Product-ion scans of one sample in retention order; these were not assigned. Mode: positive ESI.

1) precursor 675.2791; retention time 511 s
"m/e","height"
"140.068","93"
"147.116","115"
"184.072","628"
"185.173","87"
"201.163","82"
"349.235","91"
"351.248","219"
"367.191","455"
"367.278","79"
"385.205","86"
"409.167","223"
"471.126","92"
"673.277","104"
"675.279","999"

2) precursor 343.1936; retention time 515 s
"m/e","height"
"114.968","95"
"119.087","96"
"131.086","147"
"135.118","119"
"153.122","103"
"161.134","103"
"168.006","99"
"175.114","206"
"187.042","103"
"209.086","98"
"269.223","131"
"287.239","167"
"301.133","112"
"343.190","999"

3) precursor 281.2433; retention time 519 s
"m/e","height"
"91.053","336"
"95.084","750"
"105.067","703"
"107.084","587"
"109.099","865"
"119.083","756"
"121.099","463"
"133.099","898"
"135.114","346"
"147.113","999"
"161.129","715"
"163.144","378"
"175.145","515"
"245.221","342"

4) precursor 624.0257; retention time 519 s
"m/e","height"
"331.949","20"
"343.189","12"
"351.956","13"
"393.966","35"
"413.971","19"
"415.967","17"
"455.980","27"
"475.987","25"
"477.982","46"
"539.999","113"
"541.001","16"
"558.009","39"
"622.023","999"
"624.025","22"

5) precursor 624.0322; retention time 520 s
"m/e","height"
"269.936","11"
"289.941","15"
"331.952","19"
"393.969","29"
"413.976","21"
"415.972","18"
"455.985","27"
"475.992","25"
"477.988","61"
"540.004","125"
"541.006","20"
"558.015","43"
"622.028","999"
"624.033","26"

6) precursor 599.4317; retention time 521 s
"m/e","height"
"133.082","114"
"177.113","105"
"185.012","96"
"199.172","97"
"222.140","99"
"285.163","99"
"314.260","100"
"319.193","372"
"320.193","117"
"337.202","999"
"337.276","105"
"338.209","157"
"367.966","102"
"485.330","110"

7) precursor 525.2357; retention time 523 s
"m/e","height"
"95.092","28"
"104.109","37"
"105.118","28"
"125.001","27"
"171.177","26"
"184.072","149"
"185.073","47"
"314.124","26"
"336.973","26"
"341.302","36"
"362.151","58"
"376.325","27"
"391.162","71"
"525.234","999"

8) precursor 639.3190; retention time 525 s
"m/e","height"
"147.037","146"
"173.096","179"
"175.016","156"
"223.052","211"
"235.114","148"
"279.114","180"
"297.128","201"
"323.174","199"
"353.187","800"
"354.187","189"
"371.192","235"
"583.258","672"
"584.264","215"
"639.318","999"

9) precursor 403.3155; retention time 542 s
"m/e","height"
"115.964","90"
"116.974","137"
"123.965","116"
"135.996","82"
"158.972","128"
"171.137","149"
"243.937","83"
"265.070","89"
"266.996","100"
"311.946","100"
"373.962","96"
"393.976","117"
"401.241","117"
"403.316","999"

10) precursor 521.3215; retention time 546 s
"m/e","height"
"104.108","26"
"107.059","25"
"170.017","28"
"184.071","60"
"189.062","24"
"255.117","32"
"255.149","25"
"286.904","24"
"361.281","26"
"423.239","24"
"423.910","24"
"431.127","25"
"519.392","32"
"521.322","999"

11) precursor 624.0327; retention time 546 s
"m/e","height"
"289.942","12"
"331.952","14"
"351.958","10"
"393.969","23"
"413.974","15"
"415.971","19"
"455.986","24"
"475.991","24"
"477.987","44"
"540.004","110"
"541.005","15"
"558.015","31"
"622.028","999"
"624.031","25"

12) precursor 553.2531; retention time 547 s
"m/e","height"
"119.081","34"
"123.965","26"
"301.210","39"
"313.204","56"
"323.027","29"
"326.919","29"
"332.230","26"
"411.373","35"
"419.178","60"
"420.183","27"
"421.205","28"
"434.161","30"
"551.358","31"
"553.252","999"

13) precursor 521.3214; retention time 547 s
"m/e","height"
"137.092","25"
"177.124","29"
"184.071","105"
"185.071","28"
"243.142","23"
"250.198","23"
"271.229","25"
"304.821","27"
"306.288","23"
"392.218","26"
"460.357","27"
"466.287","27"
"519.456","40"
"521.321","999"

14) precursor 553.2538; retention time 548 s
"m/e","height"
"130.996","41"
"157.018","33"
"196.132","31"
"228.045","30"
"251.189","30"
"282.123","33"
"313.204","68"
"331.218","36"
"334.176","31"
"412.375","33"
"419.179","129"
"420.184","38"
"551.405","49"
"553.253","999"

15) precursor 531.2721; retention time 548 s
"m/e","height"
"109.109","97"
"117.068","97"
"118.073","102"
"119.084","999"
"131.101","126"
"181.050","157"
"184.076","100"
"214.015","102"
"263.123","151"
"297.145","99"
"389.307","134"
"451.199","107"
"529.405","183"
"529.532","113"

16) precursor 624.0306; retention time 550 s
"m/e","height"
"289.941","15"
"331.953","19"
"351.959","17"
"393.969","44"
"413.974","19"
"415.971","22"
"455.984","35"
"475.992","28"
"477.986","56"
"540.005","123"
"541.006","15"
"558.014","44"
"622.029","999"
"624.031","26"

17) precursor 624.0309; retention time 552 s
"m/e","height"
"289.941","13"
"331.953","19"
"393.969","32"
"413.977","20"
"415.970","24"
"455.985","26"
"475.991","36"
"477.987","56"
"540.004","132"
"541.007","20"
"558.014","41"
"622.029","999"
"624.031","25"

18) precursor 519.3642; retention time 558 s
"m/e","height"
"107.088","86"
"123.159","90"
"137.055","80"
"177.124","86"
"184.074","197"
"209.155","86"
"248.215","87"
"277.137","97"
"294.322","81"
"300.065","99"
"323.074","81"
"407.276","90"
"463.301","174"
"519.362","999"

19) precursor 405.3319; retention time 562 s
"m/e","height"
"129.067","83"
"149.068","80"
"175.145","78"
"187.978","80"
"217.073","84"
"225.020","120"
"232.051","90"
"241.030","90"
"246.202","98"
"315.240","93"
"321.203","107"
"339.219","292"
"357.224","83"
"405.331","999"

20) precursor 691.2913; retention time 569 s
"m/e","height"
"111.079","187"
"133.094","150"
"142.973","148"
"144.064","152"
"184.068","397"
"240.231","148"
"330.189","148"
"539.993","173"
"621.407","155"
"621.446","178"
"651.472","187"
"658.962","175"
"659.610","166"
"691.291","999"

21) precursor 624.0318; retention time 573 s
"m/e","height"
"331.953","18"
"351.959","18"
"393.969","35"
"413.975","19"
"415.971","20"
"455.985","32"
"475.992","29"
"477.987","57"
"540.004","143"
"541.007","18"
"558.014","46"
"621.306","20"
"622.028","999"
"624.031","25"

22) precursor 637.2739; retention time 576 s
"m/e","height"
"133.094","59"
"147.111","120"
"239.033","74"
"295.090","55"
"337.008","387"
"393.067","387"
"393.112","53"
"394.073","75"
"469.094","73"
"525.154","404"
"526.162","95"
"581.215","999"
"582.219","332"
"637.276","359"

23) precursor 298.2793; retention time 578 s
"m/e","height"
"98.084","37"
"102.081","102"
"103.084","67"
"105.057","45"
"115.063","37"
"116.095","41"
"130.107","37"
"133.050","45"
"135.952","40"
"200.180","38"
"203.867","68"
"248.215","40"
"257.215","37"
"298.279","999"

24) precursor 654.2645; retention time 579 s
"m/e","height"
"147.101","69"
"336.988","176"
"393.045","271"
"394.050","56"
"469.067","45"
"525.126","335"
"526.128","92"
"527.129","33"
"581.183","999"
"582.185","395"
"583.188","51"
"637.240","810"
"638.241","296"
"639.244","62"

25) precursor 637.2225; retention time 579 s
"m/e","height"
"147.096","90"
"239.014","54"
"295.068","25"
"336.978","436"
"337.981","40"
"393.033","456"
"394.036","65"
"469.054","76"
"525.109","366"
"526.112","103"
"581.166","999"
"582.167","326"
"583.169","58"
"637.220","304"

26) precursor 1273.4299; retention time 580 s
"m/e","height"
"393.032","13"
"525.108","23"
"581.164","332"
"582.167","101"
"583.169","19"
"637.220","999"
"638.222","331"
"639.224","67"

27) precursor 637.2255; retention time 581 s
"m/e","height"
"147.097","110"
"239.015","75"
"295.070","32"
"336.980","506"
"337.982","57"
"393.035","555"
"394.037","91"
"469.055","107"
"525.111","472"
"526.113","119"
"581.167","999"
"582.169","342"
"583.170","64"
"637.222","305"

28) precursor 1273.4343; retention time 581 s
"m/e","height"
"393.034","18"
"525.108","39"
"526.112","14"
"581.166","334"
"582.169","115"
"583.172","19"
"637.221","999"
"638.224","307"
"639.225","72"

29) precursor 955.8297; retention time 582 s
"m/e","height"
"336.978","48"
"337.979","13"
"393.033","82"
"394.039","17"
"469.056","16"
"525.110","138"
"526.113","27"
"581.165","720"
"582.168","236"
"583.171","53"
"637.221","999"
"638.223","381"
"639.225","95"
"640.229","13"

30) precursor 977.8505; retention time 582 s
"m/e","height"
"525.130","12"
"581.189","39"
"582.193","28"
"637.249","112"
"638.249","50"
"639.258","12"
"640.261","11"
"659.227","999"
"659.723","12"
"660.230","411"
"661.232","92"
"662.235","24"
"677.233","16"

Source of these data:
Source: Homo sapiens
Instrument: maXis
Preparation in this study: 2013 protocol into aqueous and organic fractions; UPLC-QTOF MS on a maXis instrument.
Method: organic extract, maXis
Material: gastrointestinal mucosal biopsy or stool
Project: Human dataset
Keywords: Human, Gastrointestinal tract
